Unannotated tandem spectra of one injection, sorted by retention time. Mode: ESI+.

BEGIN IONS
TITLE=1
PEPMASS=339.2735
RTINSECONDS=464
114.1347 13
121.1079 25
136.1194 13
139.0994 21
153.1299 15
164.1416 15
180.1058 100
181.1090 19
203.0972 14
203.1879 15
204.0322 13
206.0552 93
206.0813 25
222.0456 20
222.1470 13
224.0649 57
227.1801 18
240.0601 13
242.0756 24
265.2061 19
268.1131 13
271.1322 15
280.2689 28
289.2437 13
293.2329 15
303.2376 14
321.2594 37
331.1395 19
END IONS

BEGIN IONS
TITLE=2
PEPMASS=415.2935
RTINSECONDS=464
119.0887 23
121.1028 41
133.1032 35
135.1218 63
149.1344 64
161.1347 55
163.1489 27
170.1095 25
180.1113 25
189.1696 40
195.1452 31
201.1712 27
202.1776 23
215.1824 27
221.1629 22
229.1429 23
243.2223 26
247.1706 27
261.1890 25
263.2030 36
275.2060 23
321.2760 26
357.2868 100
358.2942 26
363.2321 24
381.3233 57
413.2777 37
415.2920 96
END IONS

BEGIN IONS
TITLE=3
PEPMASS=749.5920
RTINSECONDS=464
135.1211 4
147.1144 6
155.0731 11
156.0760 4
161.1346 5
168.1063 4
175.1530 6
180.1076 9
195.1443 8
201.1661 8
215.1807 3
229.1990 4
243.2188 6
261.1938 7
305.1905 4
321.2697 4
322.2714 4
339.2749 10
357.1752 16
357.2892 100
358.1720 6
358.2927 42
359.2961 4
373.2316 5
416.2939 5
456.2627 9
457.2516 5
510.2764 4
END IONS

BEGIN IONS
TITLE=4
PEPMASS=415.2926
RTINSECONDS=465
91.0557 15
101.0620 17
109.1074 16
119.0872 20
121.1030 45
131.0874 15
133.1055 28
135.1192 29
147.1204 22
149.1355 38
150.1400 15
161.1340 55
163.1515 25
173.1373 25
175.1538 37
181.1240 15
187.1550 31
201.1698 18
202.1733 20
215.1830 32
247.1731 18
261.1926 26
321.2599 20
357.2891 100
358.2862 37
381.3188 15
413.2759 35
415.2931 73
END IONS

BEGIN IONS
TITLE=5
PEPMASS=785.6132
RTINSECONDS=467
121.1050 2
135.1195 5
147.1220 3
149.1359 2
161.1362 2
175.1505 2
189.1672 2
195.1431 3
207.1420 3
215.1835 2
219.1803 2
221.1583 2
223.1719 2
229.2020 2
235.1741 2
243.2170 2
247.1772 2
261.1908 3
321.2646 4
339.2776 16
340.2801 4
357.2889 100
358.2913 29
359.2932 4
373.2867 2
375.2984 11
376.3041 3
391.2937 2
END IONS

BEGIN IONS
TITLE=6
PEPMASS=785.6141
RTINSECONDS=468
135.1207 5
147.1216 3
149.1347 3
155.0715 4
161.1352 4
167.1103 4
175.1499 3
193.1289 3
195.1382 3
209.1602 3
219.1783 3
223.1742 3
229.2028 3
235.1756 3
243.2143 2
247.1761 3
321.2682 5
339.2773 19
340.2825 5
355.2756 4
357.2892 100
358.2909 28
359.2936 5
373.2804 4
374.2946 3
375.3014 8
376.2993 4
391.2961 3
END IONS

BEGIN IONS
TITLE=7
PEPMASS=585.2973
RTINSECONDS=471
126.0930 8
149.1382 11
155.0746 26
166.0886 10
173.0869 11
189.1687 14
190.1353 8
193.1291 8
201.1716 8
215.1853 14
293.2283 9
309.2636 100
310.2652 28
311.2729 9
319.2497 8
337.2587 27
338.2612 9
355.2705 74
356.2748 25
357.2803 9
373.2829 63
374.2908 31
375.2967 15
391.2948 31
392.3011 9
413.2808 23
447.2493 8
465.2676 19
END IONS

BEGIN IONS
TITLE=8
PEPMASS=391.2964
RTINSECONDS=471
105.0725 12
107.0883 16
119.0891 11
121.1044 13
133.1048 17
135.1201 10
145.1052 84
146.1087 10
147.1202 23
149.1361 31
157.1055 10
159.1208 21
161.1361 16
173.1365 11
185.1370 11
187.1523 10
199.1529 31
201.1689 21
213.1687 24
215.1848 30
227.1848 16
245.1591 10
309.2661 100
310.2683 19
319.2492 11
337.2617 21
355.2725 50
356.2754 10
END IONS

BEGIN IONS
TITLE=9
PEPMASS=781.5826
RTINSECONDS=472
145.1048 5
149.1364 2
163.1511 2
201.1689 2
213.1680 2
215.1847 4
227.1477 1
245.1592 5
247.1749 2
255.1824 2
259.1760 2
261.1908 1
309.2658 64
310.2685 18
311.2736 2
319.2490 5
327.2777 5
337.2609 25
338.2639 7
355.2733 94
356.2754 26
357.2777 5
373.2841 100
374.2871 29
375.2914 5
391.2947 47
392.2990 14
393.3014 2
END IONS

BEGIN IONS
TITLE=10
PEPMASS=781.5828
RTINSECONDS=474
121.1077 2
145.1049 7
147.1202 3
155.0721 3
159.1166 3
187.1480 2
215.1831 5
229.1636 3
245.1594 4
247.1763 2
255.1812 2
259.1688 3
261.1918 3
309.2653 65
310.2673 15
311.2690 2
319.2477 4
327.2755 5
337.2612 26
338.2621 6
355.2718 96
356.2750 25
357.2853 4
373.2836 100
374.2865 28
375.2914 4
391.2951 46
392.2989 17
END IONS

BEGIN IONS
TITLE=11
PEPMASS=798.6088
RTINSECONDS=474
125.0638 2
245.1594 2
309.2643 19
310.2725 6
311.2750 2
328.2808 2
337.2616 10
338.2713 5
355.2726 40
356.2722 12
357.2799 2
373.2815 74
374.2872 19
375.2933 4
391.2934 100
392.2966 22
393.2979 3
401.2664 2
405.2597 2
408.3228 6
409.1846 10
409.3139 2
410.1899 3
410.2730 2
413.2787 42
414.2766 2
431.2787 2
605.9232 2
END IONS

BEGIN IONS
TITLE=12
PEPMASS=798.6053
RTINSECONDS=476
155.0747 6
191.0924 3
305.2011 4
309.2677 21
309.3181 4
310.2700 7
327.2699 4
337.2618 9
355.2711 38
356.2791 11
357.2795 3
373.2839 95
374.2887 21
375.2878 7
391.2946 100
392.2968 27
393.3025 4
401.2491 4
405.2383 3
408.3219 5
409.1815 9
409.2519 5
410.1875 5
411.2695 10
412.2714 4
413.2770 58
414.2805 5
605.4268 3
END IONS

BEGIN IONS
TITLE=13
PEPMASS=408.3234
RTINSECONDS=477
121.1021 12
131.0910 14
133.1031 22
135.0838 13
143.0926 15
145.1052 15
147.1186 23
149.1345 35
155.0736 17
159.1210 25
161.1375 15
199.1473 20
201.1637 14
203.1836 12
213.1700 23
215.1834 25
216.1861 13
227.1446 12
259.1761 15
309.2661 100
310.2708 19
319.2489 16
327.2675 16
337.2614 49
338.2682 14
355.2728 57
356.2743 12
374.2837 15
END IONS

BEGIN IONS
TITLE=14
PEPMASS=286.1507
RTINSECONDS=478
103.0540 6
115.0581 15
117.0690 8
119.0985 7
123.1139 7
131.0879 7
135.0465 22
143.0534 36
151.1012 9
153.0094 7
159.0493 18
160.9938 7
165.0188 7
171.0496 14
173.0644 22
175.1092 6
187.1504 6
197.0969 7
201.0600 100
201.1076 6
202.0606 13
229.0435 6
240.2776 10
252.2685 14
253.1570 9
266.2966 9
270.2852 7
286.1539 14
END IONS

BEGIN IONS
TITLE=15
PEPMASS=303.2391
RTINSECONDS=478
98.0594 33
103.0360 39
107.0898 39
121.0707 44
134.0655 42
135.0506 40
138.0955 33
148.0926 41
151.0678 34
165.0928 45
167.8988 45
171.0896 34
173.1367 35
175.1223 33
179.0397 33
180.1038 47
182.1008 33
195.0844 39
199.1548 45
215.1751 40
217.1038 38
240.1217 37
242.1259 33
245.1936 48
259.1986 49
275.2495 50
284.3049 100
285.2972 38
END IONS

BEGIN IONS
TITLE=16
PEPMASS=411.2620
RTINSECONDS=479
107.0910 2
117.0703 2
121.1108 2
133.0661 2
143.0791 3
146.1048 2
147.1212 2
149.1397 2
155.0738 3
159.1220 2
169.1110 2
181.1283 3
187.1567 2
199.1432 2
213.1701 2
215.1835 2
217.2003 2
227.1830 2
238.1665 2
254.2142 2
275.1959 2
309.2601 3
325.2675 2
338.3366 2
355.2714 3
356.2801 3
357.2996 2
411.2615 100
END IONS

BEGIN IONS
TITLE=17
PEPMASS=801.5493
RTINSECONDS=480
371.2632 1
373.2833 3
389.2769 1
391.2976 2
392.2940 2
409.2758 1
411.2620 100
412.2648 31
413.2769 51
414.2803 12
415.2822 2
429.2731 2
431.2894 1
END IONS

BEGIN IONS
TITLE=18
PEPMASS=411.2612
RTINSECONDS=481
97.9648 3
99.0399 3
119.0906 3
121.1037 7
124.1274 3
133.1101 5
136.0380 3
143.0845 3
145.1024 8
146.1088 3
153.1301 3
155.0121 4
155.0765 4
157.1061 4
231.1809 3
235.1480 3
239.1785 3
243.1089 5
310.2653 7
319.2442 3
337.2985 3
347.1237 3
355.2622 4
356.2792 4
378.3071 3
395.2974 4
400.8486 3
411.2603 100
END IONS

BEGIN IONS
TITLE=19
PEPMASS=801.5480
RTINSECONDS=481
294.1798 1
310.2719 1
355.2699 2
371.2607 1
372.2659 1
373.2810 4
374.2837 3
391.2925 6
392.2938 3
410.7157 1
411.2606 100
412.2632 31
413.2762 86
414.2785 24
414.3406 1
415.2823 4
429.2693 2
431.2903 5
432.2906 1
END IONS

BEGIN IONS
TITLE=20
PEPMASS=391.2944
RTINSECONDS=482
119.0888 22
121.1045 18
133.1056 19
135.1200 17
145.1050 88
147.1201 72
149.1350 32
157.1053 15
159.1204 26
161.1357 16
171.1199 15
175.1521 17
185.1361 17
187.1512 15
197.1382 22
199.1525 52
201.1684 27
211.1531 15
213.1686 39
215.1824 33
227.1849 19
245.1585 18
309.2654 100
310.2679 19
325.2613 41
337.2583 17
353.2561 15
355.2707 46
END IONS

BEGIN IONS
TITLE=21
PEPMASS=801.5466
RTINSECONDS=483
101.0699 1
131.0921 1
155.0748 3
159.0688 2
173.0884 2
280.1007 1
309.2602 1
337.2675 3
354.1808 1
355.2687 4
356.2756 2
371.2714 2
373.2812 6
373.3341 1
389.2740 2
391.2960 6
392.2916 3
403.2479 1
409.1980 3
409.2706 1
411.2600 50
412.2623 15
413.2766 100
414.2779 19
415.2921 3
429.2776 2
431.2839 6
437.2112 1
END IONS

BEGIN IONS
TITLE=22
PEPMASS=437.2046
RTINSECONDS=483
99.0458 9
100.0494 6
107.0898 12
113.0582 6
122.0917 5
122.1071 5
123.0490 5
123.1218 6
133.1055 11
135.1195 13
145.1026 11
160.1236 8
171.1228 6
173.1311 8
175.1508 7
179.1431 6
185.0656 5
199.1030 5
213.1712 8
233.1404 6
273.2632 6
293.7158 5
303.1297 8
325.1767 6
333.1733 5
376.6888 6
383.2751 6
437.2063 100
END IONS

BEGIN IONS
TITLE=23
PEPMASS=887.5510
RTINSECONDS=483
99.0468 13
129.1046 13
143.0726 17
149.1002 14
155.0713 30
173.0899 32
180.1055 81
181.1120 16
199.1100 21
213.1229 13
291.1768 23
293.1942 15
303.1768 31
305.1936 61
306.1987 21
430.2802 100
431.2838 19
437.2050 66
438.2124 27
458.2740 14
470.2740 83
471.2823 30
472.2934 13
497.2221 16
499.3379 15
583.3454 18
595.3624 78
596.3687 43
END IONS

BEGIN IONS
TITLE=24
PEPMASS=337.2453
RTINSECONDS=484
109.1037 13
112.0711 10
123.0445 11
131.0886 12
133.1025 12
137.0249 10
147.1220 18
151.0751 13
159.0496 11
163.0504 14
163.1093 10
164.0723 10
182.1592 11
183.1210 12
183.8426 12
185.1304 10
194.0939 10
196.0067 10
200.9831 12
209.1507 12
221.0781 10
227.1815 10
235.1721 10
241.2002 11
292.1404 10
319.2203 10
335.2423 19
337.2434 100
END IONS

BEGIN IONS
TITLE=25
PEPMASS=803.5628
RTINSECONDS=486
155.0725 1
199.1017 2
205.1163 1
213.1133 1
309.2693 1
337.2589 1
355.2681 1
357.2767 1
373.2849 1
374.1507 1
374.2853 2
393.3090 1
411.2617 28
412.2641 6
413.2769 100
413.4066 2
413.4376 2
414.2803 28
415.2858 3
415.3419 1
416.2879 1
417.2997 1
431.2877 3
437.2111 2
487.2076 1
END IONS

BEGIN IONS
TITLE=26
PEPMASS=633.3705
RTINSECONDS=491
107.0915 14
121.1077 16
122.0303 16
129.0707 13
130.0569 13
130.0910 28
131.0905 19
144.1030 38
155.0904 18
159.1201 24
171.1153 18
173.0875 23
173.1330 16
179.2044 12
185.0837 12
187.1550 17
239.1735 18
245.1764 18
255.1657 14
260.0936 16
275.1227 27
293.1541 13
315.1830 17
319.1939 20
336.2226 14
428.1458 13
472.3687 17
633.3766 100
END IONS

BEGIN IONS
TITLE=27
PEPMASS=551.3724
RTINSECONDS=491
105.0743 6
107.0881 5
120.0838 7
124.0790 5
134.0991 5
136.1155 46
137.1195 8
165.0924 5
180.1051 100
181.1088 31
229.1304 6
257.1695 8
259.1304 7
259.1852 17
260.1911 5
261.1476 5
295.1485 5
299.1833 6
300.1898 5
303.1833 12
305.1891 12
306.1935 5
313.1645 5
315.1706 9
409.1454 5
425.2880 5
426.2906 5
549.3644 9
END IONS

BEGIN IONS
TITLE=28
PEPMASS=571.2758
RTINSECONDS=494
95.0535 27
123.8686 19
135.1262 18
141.0558 24
153.0265 18
155.0746 100
168.1069 18
173.0872 29
184.0749 17
186.0461 17
200.0660 19
202.0878 24
203.0857 23
275.1848 24
281.1786 20
289.0677 22
293.1953 17
306.2335 18
314.1067 22
315.1793 23
324.1727 18
325.1527 25
421.2724 19
447.2268 23
452.1143 22
486.2305 17
563.2886 44
569.3947 17
END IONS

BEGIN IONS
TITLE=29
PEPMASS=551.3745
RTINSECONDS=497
120.0864 2
122.1013 2
124.0792 9
126.0956 4
134.0960 3
135.1053 2
136.1153 60
137.1186 7
138.0925 3
180.1062 100
181.1096 18
182.1138 2
259.1865 37
259.2259 2
260.0789 2
260.1899 8
261.1886 4
283.1899 2
299.1815 6
300.1902 2
301.1987 8
302.2012 3
303.1786 4
304.1850 2
305.1949 4
306.1946 3
426.2836 14
427.2912 5
END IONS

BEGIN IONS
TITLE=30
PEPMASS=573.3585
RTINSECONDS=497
107.0881 6
121.1076 7
126.0931 6
137.0600 7
146.0603 24
148.0763 16
155.0728 23
162.1164 14
168.1047 16
184.0746 7
202.0882 95
203.0912 16
281.1714 13
282.1737 8
283.1804 8
293.1935 6
313.1573 12
314.1641 5
315.1758 100
315.2187 10
316.1764 14
323.1826 7
325.1587 7
327.1732 45
328.1772 16
448.2727 9
515.2551 6
573.3590 32
END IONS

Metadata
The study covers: Homo sapiens, Rattus norvegicus
Acquired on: maXis
Preparation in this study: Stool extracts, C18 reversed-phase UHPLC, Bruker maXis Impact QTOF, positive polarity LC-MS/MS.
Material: stool
Method: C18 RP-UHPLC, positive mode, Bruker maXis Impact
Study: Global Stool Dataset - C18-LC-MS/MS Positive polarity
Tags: Stool
